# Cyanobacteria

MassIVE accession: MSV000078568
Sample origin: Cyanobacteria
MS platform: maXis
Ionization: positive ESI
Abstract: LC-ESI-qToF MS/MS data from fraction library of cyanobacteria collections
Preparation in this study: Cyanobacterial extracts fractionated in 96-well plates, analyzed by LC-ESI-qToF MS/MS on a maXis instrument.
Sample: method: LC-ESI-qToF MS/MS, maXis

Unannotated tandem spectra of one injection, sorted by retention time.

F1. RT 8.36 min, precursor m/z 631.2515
strong (>30%): 307.224 345.239 347.218
medium (5-30%): 308.228 346.242 348.223 631.250
weak (<5%): 247.130 309.226 349.224

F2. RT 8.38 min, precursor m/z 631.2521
strong (>30%): 307.223 308.229 345.241 347.215 348.223 631.253
medium (5-30%): 247.127 346.239 558.595 572.253

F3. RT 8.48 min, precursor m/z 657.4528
strong (>30%): 657.455
medium (5-30%): 307.227 335.132 371.253 508.256 513.217 521.253 551.379 559.758 625.267

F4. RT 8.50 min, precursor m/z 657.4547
strong (>30%): 657.450
medium (5-30%): 307.225 309.251 325.213 335.138 371.166 539.235 589.421 654.333 655.386

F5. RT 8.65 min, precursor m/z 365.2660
strong (>30%): 149.093 222.158 263.161 365.266
medium (5-30%): 193.116 237.144 251.165 324.119 347.254 348.256

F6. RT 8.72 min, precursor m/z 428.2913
strong (>30%): 428.292
medium (5-30%): 145.105 151.051 226.951 315.170 325.206 333.208 334.721 371.261 379.273

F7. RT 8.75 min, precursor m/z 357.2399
strong (>30%): 357.239
medium (5-30%): 355.274
weak (<5%): 139.108 158.970 199.089 288.926 336.256 339.197 341.300 355.240

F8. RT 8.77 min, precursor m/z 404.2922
strong (>30%): 404.292
medium (5-30%): 167.161 219.103 307.223 361.195 402.287 402.338
weak (<5%): 338.672 384.282 389.724

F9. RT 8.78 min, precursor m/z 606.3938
strong (>30%): 531.242 550.276 559.236 591.261 603.431 606.394
medium (5-30%): 263.129 550.249 603.903 604.414

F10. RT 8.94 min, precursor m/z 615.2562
strong (>30%): 539.239
medium (5-30%): 477.233 540.244 541.257 584.231 615.253
weak (<5%): 520.258 525.235 541.957 583.233

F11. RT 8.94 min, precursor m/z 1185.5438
strong (>30%): 593.275 594.280
medium (5-30%): 595.285
weak (<5%): 395.280 489.300 589.895 592.268 593.133 596.286 597.353

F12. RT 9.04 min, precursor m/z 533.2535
strong (>30%): 515.246 533.252
medium (5-30%): 279.229 459.260 472.267 477.246 500.218 505.259 516.242 531.278

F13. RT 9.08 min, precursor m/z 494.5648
strong (>30%): 494.565
medium (5-30%): 130.065 185.060 271.319 277.899 330.311 331.209 369.266 371.150 492.528

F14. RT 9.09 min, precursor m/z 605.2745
strong (>30%): 605.271
medium (5-30%): 162.949 261.139 333.168 473.230 531.239 533.252 534.259 591.255 603.417

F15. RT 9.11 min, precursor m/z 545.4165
strong (>30%): 545.416
medium (5-30%): 105.090 176.106 245.227 263.131 275.198 287.709 347.208 507.514
weak (<5%): 404.842

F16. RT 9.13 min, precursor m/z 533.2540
strong (>30%): 533.252
medium (5-30%): 515.242
weak (<5%): 447.258 461.266 463.284 474.243 475.243 487.249 490.239 517.238

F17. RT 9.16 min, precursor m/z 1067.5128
strong (>30%): 533.254 534.255 535.269 536.271
weak (<5%): 322.376 533.568 535.189 536.195 537.273 538.275

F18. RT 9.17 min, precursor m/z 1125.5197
strong (>30%): 533.254 535.267 536.273 593.274
medium (5-30%): 534.256 535.338 537.276 594.278
weak (<5%): 589.259 595.283

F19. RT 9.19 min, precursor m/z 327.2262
strong (>30%): 325.328 327.226
medium (5-30%): 181.160 185.171 265.246 266.255 284.268 325.167 325.218 325.252

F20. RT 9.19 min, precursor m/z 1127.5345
strong (>30%): 535.270 536.274 593.274 594.274
medium (5-30%): 485.372 533.253 534.258 537.270 595.285 595.332

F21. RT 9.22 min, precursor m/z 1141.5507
strong (>30%): 535.271 536.273 607.289 608.294
medium (5-30%): 533.253 537.277 609.295
weak (<5%): 534.044 534.259 610.301

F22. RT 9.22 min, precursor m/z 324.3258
strong (>30%): 156.140 194.014 247.242 265.251 283.270 284.291 324.323
medium (5-30%): 125.098 167.143 307.197

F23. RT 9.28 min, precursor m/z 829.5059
strong (>30%): 829.502
medium (5-30%): 415.160 519.292 520.308 665.767 703.409 743.414 744.436 783.475 811.511

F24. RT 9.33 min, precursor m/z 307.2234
strong (>30%): 305.247 307.224
medium (5-30%): 109.102 149.130 161.135 175.148 241.195 259.206 305.160
weak (<5%): 231.206

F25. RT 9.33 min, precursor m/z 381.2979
strong (>30%): 381.299
medium (5-30%): 163.148 206.106 231.088 265.181 295.191 301.208 313.219 363.316 379.341

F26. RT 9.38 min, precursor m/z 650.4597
strong (>30%): 650.458
medium (5-30%): 199.162 226.949 319.185 336.260 450.316 615.427 616.409 647.432 648.426

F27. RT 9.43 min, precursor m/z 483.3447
strong (>30%): 483.344
medium (5-30%): 480.555 481.554
weak (<5%): 143.087 199.123 200.956 338.178 356.245 440.402 481.474

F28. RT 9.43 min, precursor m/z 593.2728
strong (>30%): 533.252 593.279
medium (5-30%): 144.069 151.110 162.911 388.840 462.124 488.244 519.238 534.249

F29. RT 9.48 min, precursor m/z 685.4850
strong (>30%): 685.483
medium (5-30%): 205.141 212.101 279.191 335.132 412.389 551.464 577.580 580.432 679.352

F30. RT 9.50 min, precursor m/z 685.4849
strong (>30%): 685.485
weak (<5%): 109.037 216.181 299.264 337.205 425.252 431.906 551.375 662.297 683.519

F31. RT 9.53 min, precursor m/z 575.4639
strong (>30%): 575.460
medium (5-30%): 139.110 224.238 322.251 342.772 370.169 498.247 520.975 573.397 573.434

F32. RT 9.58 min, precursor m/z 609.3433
strong (>30%): 607.291 609.343
medium (5-30%): 421.240 507.279 522.298 523.303 533.247 534.259 581.313 582.327

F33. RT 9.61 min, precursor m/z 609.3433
strong (>30%): 609.342
medium (5-30%): 522.297 533.257 580.287 581.315 582.313 607.291
weak (<5%): 421.236 422.241 507.273

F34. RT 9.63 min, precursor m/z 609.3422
strong (>30%): 607.291 609.343
medium (5-30%): 226.955 421.236 507.271 522.299 533.253 535.267 536.279 581.310

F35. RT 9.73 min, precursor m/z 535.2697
strong (>30%): 535.271
medium (5-30%): 254.178 323.195 357.272 435.260 447.220 499.937 506.262 508.275 533.255

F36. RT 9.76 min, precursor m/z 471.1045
strong (>30%): 172.116 471.106
medium (5-30%): 116.053 173.117 180.986 208.071 286.029 397.164 468.433 469.434

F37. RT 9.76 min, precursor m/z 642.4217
strong (>30%): 642.424
medium (5-30%): 224.152 235.131 430.914 521.771 529.404 595.210 624.497 627.200 640.459

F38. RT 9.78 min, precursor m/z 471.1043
strong (>30%): 471.103
medium (5-30%): 116.051 128.143 172.115 173.119 468.438 468.530 468.564 469.348
weak (<5%): 126.123

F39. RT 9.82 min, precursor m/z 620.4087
strong (>30%): 620.411
medium (5-30%): 111.083 215.112 290.175 374.871 435.005 455.329 535.544 594.355 618.422

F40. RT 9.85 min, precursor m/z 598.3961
strong (>30%): 598.397
medium (5-30%): 226.950 434.242 595.917 596.418
weak (<5%): 109.029 175.151 325.264 362.940 595.401

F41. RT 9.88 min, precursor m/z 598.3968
strong (>30%): 598.398
medium (5-30%): 221.137 231.206 240.186 264.136 382.329 461.256 470.824 493.566 587.391

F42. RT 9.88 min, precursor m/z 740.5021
strong (>30%): 740.501
medium (5-30%): 226.953 238.053 360.265 402.934 564.457 592.452 651.498 667.476 723.470

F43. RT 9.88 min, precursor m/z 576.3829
strong (>30%): 576.381
medium (5-30%): 191.147 320.186 366.155 505.342 565.395 565.888 573.438 573.907 574.420

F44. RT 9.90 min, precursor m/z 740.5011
strong (>30%): 740.503
medium (5-30%): 380.275 564.457 592.454 643.467 651.490 652.493 653.495 723.483 724.473

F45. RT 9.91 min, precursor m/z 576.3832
strong (>30%): 576.381
medium (5-30%): 142.072 243.147 403.733 510.710 565.388 565.886 571.250 573.456 573.904

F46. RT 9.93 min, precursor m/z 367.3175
strong (>30%): 367.319
medium (5-30%): 145.120 156.979 282.902 302.190 324.334 327.348 342.964 364.706 365.318

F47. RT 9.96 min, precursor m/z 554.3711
strong (>30%): 554.371
medium (5-30%): 188.107 279.197 358.275 497.283 524.890 528.497 528.988 551.894 552.601

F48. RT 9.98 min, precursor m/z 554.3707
strong (>30%): 554.370
medium (5-30%): 497.285 552.374 552.394
weak (<5%): 117.963 187.091 223.104 542.801 543.879 551.039

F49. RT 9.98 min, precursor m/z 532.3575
strong (>30%): 532.358
medium (5-30%): 140.157 155.104 226.950 257.154 318.799 507.275 521.871 529.378 529.891

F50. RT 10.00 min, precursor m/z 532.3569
strong (>30%): 532.359
medium (5-30%): 232.139 329.240 330.244 465.217 521.377 530.375 530.447
weak (<5%): 244.144 276.160

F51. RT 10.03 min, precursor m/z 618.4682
strong (>30%): 618.470
medium (5-30%): 263.127 330.250 369.251 390.286 392.270 420.304 421.309 541.262 600.454

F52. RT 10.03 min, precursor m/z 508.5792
strong (>30%): 508.580
medium (5-30%): 162.901 178.119 199.123 221.137 258.118 329.245 379.257 442.773 463.357

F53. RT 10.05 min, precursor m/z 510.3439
strong (>30%): 508.580 510.345
weak (<5%): 180.074 227.955 275.218 317.694 329.245 471.775 500.373 507.866

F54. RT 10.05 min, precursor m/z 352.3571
strong (>30%): 352.358
medium (5-30%): 156.157 158.995 212.205 218.950 313.298 331.304 332.315 337.249 350.197

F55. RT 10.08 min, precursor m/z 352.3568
strong (>30%): 352.357
medium (5-30%): 113.075 131.088 193.131 219.018 253.186 313.293 332.303 350.193 350.269

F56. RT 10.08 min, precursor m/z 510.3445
strong (>30%): 508.583 510.346
medium (5-30%): 270.332 332.155 343.942 421.337 454.293 489.808 507.297 508.697

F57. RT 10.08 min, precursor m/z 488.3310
strong (>30%): 488.333
medium (5-30%): 123.123 141.056 145.103 352.921 414.246 460.008 477.342 485.346 486.372

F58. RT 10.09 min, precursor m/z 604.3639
strong (>30%): 602.434 604.364
medium (5-30%): 170.894 181.155 263.244 331.169 517.262 547.263 575.492 601.432

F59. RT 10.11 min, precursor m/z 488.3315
strong (>30%): 488.332
medium (5-30%): 219.171 226.955 310.250 329.242 358.258 389.280 447.333 477.346 485.335

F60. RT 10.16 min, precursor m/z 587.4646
strong (>30%): 587.463
medium (5-30%): 308.895 312.832 318.198 378.754 385.199 401.960 516.750 554.478 585.258

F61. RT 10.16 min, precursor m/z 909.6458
strong (>30%): 909.648
medium (5-30%): 184.895 192.009 226.948 242.939 294.934 498.901 634.867 659.108 783.518

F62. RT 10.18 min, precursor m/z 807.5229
strong (>30%): 807.519
medium (5-30%): 301.094 385.184 497.300 498.305 569.327 583.331 680.430 681.437 805.531

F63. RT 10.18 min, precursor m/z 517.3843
strong (>30%): 517.386
medium (5-30%): 351.362 474.988 515.355 515.440
weak (<5%): 181.099 235.154 487.664 499.380 515.277

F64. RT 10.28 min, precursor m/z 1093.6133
strong (>30%): 621.305 622.308
medium (5-30%): 226.952 430.922 449.259 623.304
weak (<5%): 470.422 622.161 643.282 686.274

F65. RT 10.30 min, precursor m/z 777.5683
strong (>30%): 777.567
medium (5-30%): 158.965 226.950 227.958 264.275 316.277 465.145 495.301 495.569 641.058

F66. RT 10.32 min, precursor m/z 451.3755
strong (>30%): 451.375
medium (5-30%): 228.240 229.231 256.904 259.037 413.269 416.266 420.239 435.383 449.271

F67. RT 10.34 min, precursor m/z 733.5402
strong (>30%): 733.540
medium (5-30%): 158.971 272.149 302.170 311.116 396.313 421.251 430.923 453.233 658.749

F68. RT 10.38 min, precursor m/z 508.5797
strong (>30%): 508.580
medium (5-30%): 214.225 252.872 253.170 256.261 279.195 337.823 371.160 379.796 471.995

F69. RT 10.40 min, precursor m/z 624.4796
strong (>30%): 621.304 622.310 624.481
medium (5-30%): 561.285 562.285
weak (<5%): 339.251 424.919 613.681 622.231 622.372

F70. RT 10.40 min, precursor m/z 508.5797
strong (>30%): 508.577
medium (5-30%): 151.070 152.960 232.075 254.286 268.918 371.150 439.154 475.322 477.346

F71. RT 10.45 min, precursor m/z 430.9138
strong (>30%): 226.951
medium (5-30%): 158.963 172.122 176.072 227.962 294.931 320.865 362.929 410.221 411.378

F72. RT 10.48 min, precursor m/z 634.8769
strong (>30%): 158.963 226.951 362.923 561.289 562.291 563.294 632.480
medium (5-30%): 363.925 430.912 533.273

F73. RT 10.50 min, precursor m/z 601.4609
strong (>30%): 601.463
medium (5-30%): 283.227 294.135 326.902 430.914 490.146 515.742 519.255 537.763 598.402

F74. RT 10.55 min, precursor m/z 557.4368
strong (>30%): 557.437
medium (5-30%): 226.950 279.192 352.899 554.367 554.488 554.551 554.874 555.349 555.401

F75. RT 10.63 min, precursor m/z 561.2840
strong (>30%): 434.232 435.250 533.245 534.260 536.304 559.379 561.284
medium (5-30%): 318.237 448.247 535.286

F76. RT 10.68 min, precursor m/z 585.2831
strong (>30%): 585.283
weak (<5%): 205.076 226.951 237.151 336.807 393.256 450.973 491.729 551.347 582.459

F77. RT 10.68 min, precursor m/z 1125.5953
strong (>30%): 563.301 564.305
medium (5-30%): 226.954 562.293 565.306
weak (<5%): 430.918 566.317 583.820 586.296 635.310

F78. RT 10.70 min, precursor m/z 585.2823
strong (>30%): 585.283
medium (5-30%): 226.952
weak (<5%): 158.962 291.047 309.220 362.930 446.181 446.885 491.207 568.409

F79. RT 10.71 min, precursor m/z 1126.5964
strong (>30%): 563.299 564.302
medium (5-30%): 221.087 226.955 302.191 367.196 485.306 496.476 518.407 562.287

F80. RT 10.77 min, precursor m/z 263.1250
strong (>30%): 261.132 263.126
medium (5-30%): 57.071 153.054 159.115 170.908 216.021 223.925 230.079 242.867

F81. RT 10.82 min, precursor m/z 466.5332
strong (>30%): 466.534
medium (5-30%): 226.952
weak (<5%): 148.076 184.889 277.170 330.044 350.864 359.921 397.372 463.434

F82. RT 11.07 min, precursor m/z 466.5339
strong (>30%): 466.535
medium (5-30%): 184.885 226.952 463.293 464.298 464.516
weak (<5%): 230.903 235.129 398.239 464.390

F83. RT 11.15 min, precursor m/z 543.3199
strong (>30%): 327.231
medium (5-30%): 184.892 239.080 241.081 328.234 329.083 373.281 405.852 487.299 543.319

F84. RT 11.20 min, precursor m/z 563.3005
strong (>30%): 226.952 563.299
medium (5-30%): 123.097 158.964 362.930 430.916 534.270 535.323 536.309 560.391

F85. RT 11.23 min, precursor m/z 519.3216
strong (>30%): 116.994 219.150 226.958 228.241 243.945 270.309 517.384 517.419 517.461 519.321

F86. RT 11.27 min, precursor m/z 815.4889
strong (>30%): 747.502 748.498
medium (5-30%): 95.085 119.085 133.103 158.962 226.950 469.272 749.506 769.470

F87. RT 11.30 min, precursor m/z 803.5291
strong (>30%): 497.307 803.530
medium (5-30%): 173.129 226.952 362.928 430.914 498.901 499.318 515.254 547.288

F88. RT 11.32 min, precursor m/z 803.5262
strong (>30%): 803.527
medium (5-30%): 226.953 497.311
weak (<5%): 158.963 362.929 430.911 498.312 498.897 566.894 801.547

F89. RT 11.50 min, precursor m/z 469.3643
strong (>30%): 469.363
medium (5-30%): 176.936 288.939 353.879 441.326 445.458 466.540 467.277 467.538 467.780

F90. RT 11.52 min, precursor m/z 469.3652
strong (>30%): 469.366
medium (5-30%): 466.538
weak (<5%): 172.117 200.956 226.947 330.221 404.822 467.288 467.539 467.788

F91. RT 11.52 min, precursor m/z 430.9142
strong (>30%): 158.964 165.091 226.951 429.372
medium (5-30%): 125.130 147.121 163.115 187.116 201.132 227.962

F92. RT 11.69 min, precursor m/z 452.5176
strong (>30%): 452.520
medium (5-30%): 144.986 145.101 155.179 172.112 187.037 200.214 344.810 382.299 383.276

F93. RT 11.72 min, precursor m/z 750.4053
strong (>30%): 709.380 710.383 711.378
medium (5-30%): 226.948 693.353 712.384
weak (<5%): 694.353 695.342 709.074 713.384

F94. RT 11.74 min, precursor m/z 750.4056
strong (>30%): 709.379 710.382 711.380 712.383
medium (5-30%): 693.345
weak (<5%): 653.313 695.353 713.389 746.857 750.400

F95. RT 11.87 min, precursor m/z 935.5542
strong (>30%): 503.245 504.248 935.555
medium (5-30%): 226.950 362.923 607.255 634.875 693.289 694.287 933.571

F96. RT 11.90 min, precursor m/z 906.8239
strong (>30%): 226.951
medium (5-30%): 158.961 362.927 430.912 498.904 625.263 634.879 770.841 903.561 904.555

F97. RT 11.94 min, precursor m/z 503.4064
strong (>30%): 503.408
medium (5-30%): 184.891 262.115 307.225 347.175 371.173 388.850 500.518 501.337 501.518

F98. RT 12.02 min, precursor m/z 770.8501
strong (>30%): 158.964 226.951 362.928 497.310 498.902 519.296
medium (5-30%): 228.956 430.921 474.072 566.877

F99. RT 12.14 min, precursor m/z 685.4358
strong (>30%): 685.438

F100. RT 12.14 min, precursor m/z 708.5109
strong (>30%): 495.265 551.326 663.452 664.457 708.510
medium (5-30%): 440.210 496.272 552.332 607.386 665.452

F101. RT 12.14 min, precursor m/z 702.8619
strong (>30%): 226.951 362.928 430.914
medium (5-30%): 158.965 376.248 431.913 432.916 495.267 498.906 566.894

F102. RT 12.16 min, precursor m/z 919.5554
strong (>30%): 919.556
medium (5-30%): 226.952 362.928 503.240 531.232 591.257 592.262 677.299 678.300 902.545

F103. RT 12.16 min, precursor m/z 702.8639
strong (>30%): 158.963 226.952 362.927 430.913
medium (5-30%): 363.922 439.209 498.899 499.916 663.466 685.430

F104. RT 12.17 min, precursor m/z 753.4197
strong (>30%): 685.434 686.442 709.380 710.382 711.381
medium (5-30%): 226.953 687.448 712.385 750.520 751.520

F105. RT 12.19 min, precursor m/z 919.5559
strong (>30%): 591.260 919.556
medium (5-30%): 226.949 503.243 504.252 531.241 559.226 592.261 659.290 677.292

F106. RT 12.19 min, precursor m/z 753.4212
strong (>30%): 685.434 686.433 709.380 710.380 711.381 712.384
medium (5-30%): 94.067 517.125 751.513 753.418

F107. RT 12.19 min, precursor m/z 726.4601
strong (>30%): 685.436 686.438
medium (5-30%): 687.441
weak (<5%): 688.445

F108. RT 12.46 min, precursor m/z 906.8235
strong (>30%): 226.951 362.925 634.879 702.862 770.857 903.566
medium (5-30%): 430.913 498.906 537.225 904.568

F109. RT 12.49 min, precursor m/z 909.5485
strong (>30%): 226.951 631.247 634.875 909.550
medium (5-30%): 362.927 430.914 498.900 537.219 702.857 905.565

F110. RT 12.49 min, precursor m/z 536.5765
strong (>30%): 536.576
medium (5-30%): 209.887 226.955 284.293 381.793 430.303 453.794 489.798 519.505 534.547

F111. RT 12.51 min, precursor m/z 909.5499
strong (>30%): 226.950 555.234 581.221 634.882 909.551
medium (5-30%): 362.919 430.921 631.254 632.255 770.845
